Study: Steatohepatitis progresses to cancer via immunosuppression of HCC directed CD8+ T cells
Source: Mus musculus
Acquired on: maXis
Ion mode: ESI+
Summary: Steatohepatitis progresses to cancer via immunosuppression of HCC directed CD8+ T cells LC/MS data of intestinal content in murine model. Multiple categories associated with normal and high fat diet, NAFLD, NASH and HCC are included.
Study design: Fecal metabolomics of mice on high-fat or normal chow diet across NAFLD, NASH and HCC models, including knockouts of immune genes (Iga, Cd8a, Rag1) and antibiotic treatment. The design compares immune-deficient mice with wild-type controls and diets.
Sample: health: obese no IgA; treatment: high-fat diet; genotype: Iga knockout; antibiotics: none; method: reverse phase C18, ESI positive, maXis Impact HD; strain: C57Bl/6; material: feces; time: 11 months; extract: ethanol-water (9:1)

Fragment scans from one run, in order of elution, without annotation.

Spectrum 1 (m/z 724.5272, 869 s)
131.0849 18
132.1074 13
171.1211 12
177.1698 12
361.2346 12
361.2783 51
362.2874 34
364.2588 42
365.2650 24
413.1980 12
542.4902 15
583.5061 28
661.5620 12
666.4777 13
721.5432 12
721.6013 11
722.5665 15
724.5173 100

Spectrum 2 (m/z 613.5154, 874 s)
223.1280 2
263.1350 1
263.1657 6
264.1611 1
473.3975 2
474.4044 1
513.4257 3
514.4326 1
610.4885 1
611.4993 10
613.5160 100

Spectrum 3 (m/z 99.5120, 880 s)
78.9967 9
85.9472 7
88.0038 48
89.0019 5
97.0096 100
97.0697 6
98.0065 43

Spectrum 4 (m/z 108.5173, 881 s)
77.9972 9
78.9947 19
87.0038 46
88.0044 26
95.0358 14
96.0084 50
97.0068 7
98.0129 100
99.9470 10
100.1197 5
105.0093 4
106.0163 21

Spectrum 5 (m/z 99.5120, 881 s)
78.0030 10
78.9990 22
82.9934 5
83.9974 8
87.0037 15
87.9488 8
88.0043 60
89.0029 15
90.9479 7
93.0024 8
96.0061 15
97.0086 100
98.0080 64

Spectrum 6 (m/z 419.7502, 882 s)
86.0959 45
124.9993 34
163.0177 34
167.0004 18
181.0302 18
184.0746 77
189.0046 18
203.0208 16
229.0323 18
263.0592 15
339.2256 19
358.1723 85
359.1691 100
361.1700 48
362.1776 14
363.1633 20
364.1685 15
367.1949 33

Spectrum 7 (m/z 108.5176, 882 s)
77.9983 8
82.9958 5
86.0055 19
87.0040 100
88.0039 9
89.0015 5
95.0316 6
96.0093 34
96.9989 4
98.0130 70
99.9464 7
106.0148 5

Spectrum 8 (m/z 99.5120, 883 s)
87.0009 21
88.0047 51
89.0022 11
90.0022 5
96.0095 30
97.0096 100
98.0079 44

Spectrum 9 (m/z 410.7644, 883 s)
86.0957 6
125.0002 4
163.0156 9
331.2173 6
343.1969 100
344.1987 18
361.2069 34
362.2073 6
371.2672 11
410.7641 56

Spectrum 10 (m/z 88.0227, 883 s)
86.5023 100

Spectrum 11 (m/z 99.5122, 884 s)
77.9992 8
79.0158 11
79.9975 6
84.0822 9
87.0043 100
88.0050 77
88.0270 8
89.0015 15
96.0099 25
97.0078 89
97.0312 10
97.0581 8
98.0091 38

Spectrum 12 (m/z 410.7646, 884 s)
86.0955 8
125.0003 8
163.0169 11
184.0753 5
313.2108 5
331.2179 7
343.1971 100
344.2003 19
345.2013 6
361.2078 43
362.2100 7
362.2597 4
371.2671 8
371.7678 7
380.2736 4
410.7646 62

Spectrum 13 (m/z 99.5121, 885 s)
77.9967 7
78.9989 37
79.0168 16
87.0033 69
88.0044 81
88.0217 21
89.0038 7
90.9467 8
91.0013 10
95.0062 8
96.0083 44
97.0093 100
97.0285 21

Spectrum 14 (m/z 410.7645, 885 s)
86.0954 8
163.0190 8
180.9568 4
184.0754 5
331.2165 9
343.1962 100
344.2011 15
361.2065 35
362.2094 4
362.2625 6
371.2677 10
380.7755 6
410.7639 55

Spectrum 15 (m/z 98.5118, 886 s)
77.9975 23
86.0063 14
86.9829 6
87.0030 39
88.0035 14
88.0219 16
89.0001 9
90.0056 6
90.9482 15
95.0106 6
96.0084 100
97.0100 7

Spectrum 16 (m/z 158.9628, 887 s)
76.9236 15
97.0088 10
98.9740 15
112.9656 12
113.0097 10
114.9693 35
117.9407 11
117.9615 24
128.9499 45
129.9459 11
135.9451 20
141.9575 11
146.9617 65
148.9637 12
152.0371 15
153.9592 23
155.9837 12
158.9629 100

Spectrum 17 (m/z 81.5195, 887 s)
76.5140 27
77.0154 9
77.9685 4
79.0169 100
79.5189 13

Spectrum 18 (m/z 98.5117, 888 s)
76.9998 6
77.9998 7
79.0170 7
86.0036 5
87.0034 100
88.0049 6
88.0220 6
90.0079 8
90.9422 7
91.0065 8
95.0275 6
95.9952 6
96.0100 36
97.0080 29

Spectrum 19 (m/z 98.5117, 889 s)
78.9994 9
79.0153 7
83.9963 10
86.0087 9
87.0038 100
88.0219 8
90.9471 11
95.0090 8
95.9881 11
96.0097 96
97.0098 43

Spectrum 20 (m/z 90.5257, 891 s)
77.9963 11
87.0033 100
88.0059 5
88.0241 6

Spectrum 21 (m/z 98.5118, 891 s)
77.9984 8
86.0060 12
87.0038 100
90.9442 6
96.0092 30

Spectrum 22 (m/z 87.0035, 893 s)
76.0084 33
77.9948 35
84.0126 100
87.0047 26

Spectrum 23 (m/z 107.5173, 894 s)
75.0068 26
76.9994 20
82.9777 8
84.0123 20
86.0052 78
86.9730 8
87.0036 11
87.0228 9
89.9532 5
93.0193 100
95.0098 26
97.9533 15
102.9733 6
104.0166 9

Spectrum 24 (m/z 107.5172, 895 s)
75.0087 18
84.0164 25
86.0065 100
86.0351 11
87.0043 46
88.0243 27
88.9518 19
93.0191 96
95.0110 34
96.0113 54
97.9468 21
98.0152 15
99.9474 14
102.1317 17
104.0170 16
105.0052 8

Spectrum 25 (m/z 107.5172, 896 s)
77.0002 7
82.0167 12
83.9501 7
84.0151 21
86.0054 100
87.0030 10
89.0072 14
93.0194 65
95.0124 36
98.0141 9

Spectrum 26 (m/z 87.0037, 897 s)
74.9375 1
77.0000 4
77.9994 10
84.9581 5
87.0040 100

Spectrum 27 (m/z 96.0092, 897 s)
77.9974 10
86.0059 16
87.0038 100
96.0090 49

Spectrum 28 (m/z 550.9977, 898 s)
115.9616 28
133.9701 12
285.9873 9
390.1639 9
398.9867 9
407.1557 9
526.9457 10
526.9919 100
527.5022 29
527.9976 11
529.4667 14
530.4830 10
536.9904 13
538.5035 75
539.0005 16
539.5037 28
539.9886 13
541.0143 13

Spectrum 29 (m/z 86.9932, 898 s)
76.9354 14
77.0009 29
77.9979 85
82.9950 42
84.9570 100

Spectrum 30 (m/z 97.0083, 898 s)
77.9984 21
86.0064 15
87.0036 100
90.9469 11
